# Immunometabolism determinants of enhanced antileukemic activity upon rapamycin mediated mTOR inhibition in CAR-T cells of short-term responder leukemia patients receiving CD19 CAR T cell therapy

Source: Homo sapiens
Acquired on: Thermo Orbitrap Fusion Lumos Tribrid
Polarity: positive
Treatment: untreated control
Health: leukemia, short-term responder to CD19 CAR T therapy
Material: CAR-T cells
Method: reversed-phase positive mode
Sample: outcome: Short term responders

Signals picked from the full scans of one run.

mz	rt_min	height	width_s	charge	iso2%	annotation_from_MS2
638.981	1.09	4.6e6	3	-	-
367.031	1.09	4.5e6	3	-	-
570.994	1.09	3.4e6	3	-	-
503.006	1.09	3.2e6	3	-	-
261.088	1.10	1.6e8	4	1	5	C8H18N2O4S [M+Na]+
299.044	1.10	2.4e7	3	1	9
543.151	1.10	1.4e7	3	1	10
104.107	1.10	1.1e7	3	1	-
611.138	1.10	7.1e6	2	1	-
277.062	1.11	2.3e7	5	1	10
499.187	1.11	2.0e7	3	1	9
521.168	1.11	9.3e6	2	1	-
133.061	1.11	4.7e6	2	-	-
559.124	1.11	4.0e6	2	-	-
803.231	1.11	3.6e6	2	1	-
219.027	1.11	3.1e6	5	-	-
430.066	1.11	2.6e6	2	-	-
781.249	1.11	2.4e6	2	-	-
239.106	1.12	5.1e8	4	1	4	C8H18N2O4S [M+H]+
203.053	1.12	5.0e7	6	1	2
477.205	1.12	3.3e7	3	1	7	C16H37N4O8S2+
408.085	1.12	2.8e6	3	-	-
169.986	1.12	2.7e6	6	-	-
624.201	1.12	2.5e6	2	-	-
737.285	1.12	2.3e6	2	-	-
136.048	1.12	2.1e6	2	-	-
155.043	1.12	2.0e6	4	-	-
104.107	1.13	1.0e7	3	1	-
169.058	1.13	4.9e6	4	-	-
385.175	1.13	4.8e6	3	1	-
511.117	1.13	2.5e6	3	1	-
383.116	1.13	2.2e6	5	1	-
147.076	1.14	2.8e7	3	1	-	C5H10N2O3 [M+H]+
134.045	1.14	5.8e6	3	1	-	Aspartic acid, C4H7NO4 [M+H]+
386.159	1.14	5.3e6	3	1	-
162.112	1.14	3.9e6	5	1	-
114.066	1.14	2.7e6	3	-	-
422.172	1.14	2.0e6	3	-	-
120.065	1.14	2.0e6	2	-	-
130.050	1.15	4.9e7	5	1	1	C5H8NO3+
126.022	1.15	2.2e7	4	1	3
148.060	1.16	1.5e8	4	1	1	glutamic acid, C5H9NO4 [M+H]+
184.073	1.16	5.2e7	4	1	1	Phosphocholine, C5H14NO4P [M+H]+
206.055	1.16	9.3e6	4	1	-
132.065	1.16	8.4e6	4	1	-
170.042	1.16	5.7e6	5	1	-
102.055	1.16	3.9e6	4	-	-
141.959	1.16	2.6e6	5	-	-
216.063	1.16	2.3e6	5	-	-
280.092	1.17	5.7e7	3	1	1
296.066	1.17	9.7e6	3	1	8	C8H20NO6P [M+K]+
537.195	1.17	5.9e6	2	-	-	C16H40N2NaO12P2+
270.064	1.17	3.3e6	4	1	-	C8H16NO7S+
255.101	1.17	3.0e6	3	1	-
221.019	1.17	1.9e6	3	-	-
288.075	1.17	1.8e6	4	1	-
205.068	1.18	3.0e6	3	1	-
310.057	1.18	2.3e6	5	1	-
258.110	1.19	1.3e8	3	1	1	C8H21NO6P+
309.129	1.19	2.1e6	3	1	-
261.037	1.20	2.3e6	3	1	-
279.048	1.20	2.1e6	2	-	-
118.086	1.21	6.9e6	5	1	-
142.948	1.21	5.3e6	3	-	-
120.966	1.21	3.0e6	4	-	-
262.907	1.21	3.0e6	3	-	-
196.961	1.22	8.0e6	4	-	-
132.077	1.24	5.3e6	5	1	-	Creatine, C4H9N3O2 [M+H]+
310.113	1.25	2.0e6	6	1	-
144.982	1.26	4.8e6	5	1	45
116.071	1.29	1.1e7	4	1	-	C5H10NO2+
242.115	1.33	5.7e6	6	1	1	C8H21NO5P+
324.059	1.33	2.0e6	6	1	-
268.246	1.36	2.5e6	210	-	-
152.057	1.46	2.0e6	4	1	-
139.982	1.51	2.5e6	12	-	-
126.136	1.56	3.7e8	4	1	1
125.131	1.56	7.2e6	4	-	-
148.118	1.56	2.9e6	5	1	-
118.086	1.59	2.3e6	8	-	-
325.043	1.64	4.7e6	5	1	2
348.070	1.65	1.3e8	5	1	2
370.052	1.65	3.6e6	5	1	-
136.062	1.65	3.1e6	5	1	-
135.945	1.65	1.8e6	8	-	-
695.133	1.65	1.8e6	4	1	6	C20H29N10O14P2+
192.159	1.68	5.5e6	5	1	-	Triisopropanolamine, C9H21NO3 [M+H]+
288.189	1.68	3.2e7	4	1	2
270.179	1.68	1.9e7	4	1	2
204.123	1.68	9.0e6	4	1	-	C9H18NO4+
137.046	1.70	3.2e7	4	1	-
123.055	1.70	5.6e6	3	1	-	Nicotinamide, C6H6N2O [M+H]+
150.058	1.70	5.1e6	4	1	13	Methionine, C5H11NO2S [M+H]+
102.128	1.70	1.9e6	4	1	-	C6H16N+
159.028	1.71	2.2e6	4	-	-
364.065	1.72	5.8e6	7	1	3
158.961	1.72	5.5e6	22	-	-
141.959	1.73	5.1e6	22	-	-
113.964	1.73	2.1e6	8	-	-
219.041	1.78	3.8e7	6	1	2
446.023	1.78	8.8e6	6	1	8
295.977	1.78	3.9e6	10	1	-
415.094	1.78	3.3e6	5	1	4
197.059	1.78	3.3e6	6	1	-
202.180	1.78	2.9e6	5	1	-	4-Hydroxy-1-(2-hydroxyethyl)-2,2,6,6-tetramethylpiperidine, C11H23NO2 [M+H]+
131.031	1.78	2.8e6	6	1	-
141.015	1.78	2.7e6	6	1	-
292.005	1.78	2.5e6	8	1	15
214.086	1.80	2.1e7	6	1	2
179.049	1.80	3.2e6	6	1	-
132.037	1.80	2.9e6	6	1	-
402.033	1.80	2.3e6	6	1	5
437.028	1.80	2.1e6	6	1	7
151.054	1.80	1.8e6	4	-	-
247.008	1.83	2.3e6	9	1	-
113.964	1.95	2.1e6	5	-	-
130.050	2.00	1.4e7	5	1	1
182.081	2.02	6.1e6	5	1	1	Tyrosine, C9H11NO3 [M+H]+
113.964	2.05	2.5e6	11	-	-
307.083	2.09	2.1e7	8	2	-
613.159	2.09	2.2e6	7	1	14
158.961	2.10	6.1e6	28	-	-
141.959	2.15	4.9e6	32	-	-
307.038	2.22	3.0e6	5	1	7
420.074	2.22	2.8e6	5	1	4
283.058	2.22	2.8e6	5	1	-
299.030	2.22	2.5e6	5	1	10
316.033	2.22	2.3e6	5	1	-
113.964	2.37	2.5e6	9	-	-
158.961	2.39	6.7e6	6	-	-
132.102	2.40	8.5e6	5	1	1
139.982	2.40	5.0e6	48	-	-
158.961	2.44	6.9e6	3	-	-
186.956	2.44	2.6e6	176	-	-
141.959	2.45	5.4e6	12	-	-
113.964	2.46	2.4e6	4	-	-
158.961	2.54	7.0e6	4	-	-
268.104	2.58	3.3e6	6	1	-
132.102	2.62	1.1e7	6	1	1
139.982	2.73	5.4e6	93	-	-
158.961	2.93	7.0e6	26	-	-
141.959	2.98	7.1e6	21	1	-
113.964	3.00	3.2e6	38	1	-
182.985	3.00	2.1e6	102	-	-
137.046	3.11	1.5e7	7	1	-
291.070	3.11	2.6e6	7	-	-
269.088	3.12	3.6e6	7	1	2
158.961	3.16	6.9e6	12	-	-
113.964	3.16	2.3e6	6	-	-
113.964	3.25	2.2e6	9	-	-
158.961	3.42	6.6e6	24	-	-
113.964	3.44	2.2e6	6	-	-
113.964	3.55	2.0e6	8	-	-
158.961	3.70	6.3e6	2	-	-
113.964	3.73	1.9e6	4	-	-
141.959	3.82	5.7e6	14	-	-
113.964	3.82	2.2e6	7	-	-
113.964	3.89	1.9e6	12	-	-
158.961	4.06	5.9e6	16	-	-
141.959	4.08	4.8e6	57	-	-
113.964	4.08	1.9e6	7	-	-
139.982	4.14	4.7e6	68	-	-
116.966	4.22	1.9e6	29	-	-
135.945	4.65	2.1e6	33	1	-
163.940	4.72	1.9e6	46	-	-
135.945	4.80	2.2e6	11	-	-
135.945	4.94	2.3e6	26	-	-
141.959	4.99	4.0e6	3	-	-
116.966	4.99	2.7e6	51	-	-
158.961	5.06	4.6e6	22	-	-
118.943	5.06	1.9e6	69	-	-
116.966	5.13	2.5e6	14	-	-
104.058	5.16	2.5e6	3	-	-
104.058	5.23	6.7e6	4	-	-
122.087	5.24	2.1e7	9	-	-
167.090	5.25	7.2e8	10	1	-
121.084	5.25	2.9e8	9	1	-
166.087	5.25	1.1e7	9	-	-
189.072	5.25	1.0e7	9	1	-
132.052	5.25	8.1e6	9	1	-
150.063	5.25	5.5e6	10	1	-
168.086	5.25	2.3e6	8	-	-
120.081	5.26	4.6e6	10	-	-
158.961	5.36	4.1e6	3	-	-
135.945	5.36	2.3e6	4	-	-
141.959	5.43	3.9e6	17	-	-
135.945	5.43	2.3e6	5	-	-
158.961	5.50	4.6e6	13	-	-
139.982	5.54	3.9e6	50	-	-
141.959	5.58	3.8e6	9	-	-
158.961	5.60	4.3e6	2	-	-
374.099	5.70	1.9e6	291	-	-
158.961	5.72	4.4e6	13	-	-
116.966	5.79	3.0e6	26	-	-
141.959	5.89	3.9e6	21	-	-
158.961	5.90	4.3e6	8	-	-
163.940	5.90	2.1e6	70	-	-
356.070	5.97	2.7e6	291	-	-
141.959	6.04	3.8e6	46	-	-
135.945	6.07	2.6e6	37	-	-
